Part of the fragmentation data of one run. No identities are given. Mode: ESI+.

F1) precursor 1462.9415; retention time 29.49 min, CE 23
> 50 %	1247.510	1084.851	595.283	517.326	454.316	438.014	382.379	368.969	368.163	354.667

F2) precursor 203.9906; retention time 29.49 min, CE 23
> 50 %	203.991
10–50 %	202.066	77.650	67.690	55.300	48.661

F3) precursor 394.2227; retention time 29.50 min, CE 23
> 50 %	338.718	318.752	313.209	202.066	188.167	188.050
10–50 %	280.264

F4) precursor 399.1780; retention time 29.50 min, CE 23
> 50 %	399.178
≤ 10 %	330.379	186.178	170.120

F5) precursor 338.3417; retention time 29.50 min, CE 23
> 50 %	338.342	202.066
10–50 %	122.121	114.953	110.971	68.883	60.984

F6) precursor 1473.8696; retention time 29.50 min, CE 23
> 50 %	611.466	406.496	388.782	348.002	257.136	247.008

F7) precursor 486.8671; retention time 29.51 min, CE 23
> 50 %	221.109	140.894	97.029	73.078	64.091

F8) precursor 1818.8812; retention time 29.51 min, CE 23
> 50 %	807.702	653.255	449.420	383.615	308.621	276.282	243.693	235.802	220.631	200.035	165.426

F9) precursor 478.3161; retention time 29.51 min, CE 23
> 50 %	276.087	224.889	150.992	146.170	141.142

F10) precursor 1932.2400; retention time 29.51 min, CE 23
> 50 %	1093.977	1070.935	1047.873	559.521	543.285	301.973	212.337	209.843	178.726

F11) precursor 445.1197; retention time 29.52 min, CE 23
> 50 %	365.027	361.440	359.026	269.839	138.113	100.084

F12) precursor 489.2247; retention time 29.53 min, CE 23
> 50 %	489.225
≤ 10 %	468.013	424.683	170.816	88.060

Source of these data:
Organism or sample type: Homo sapiens
Acquired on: Thermo Orbitrap Exploris 240
Time: 72 hours post infection
Strain: HFF-hTERT fibroblasts
Treatment: HCMV infection (TB40/E-GFP)
Material: cultured fibroblast cells
Sample: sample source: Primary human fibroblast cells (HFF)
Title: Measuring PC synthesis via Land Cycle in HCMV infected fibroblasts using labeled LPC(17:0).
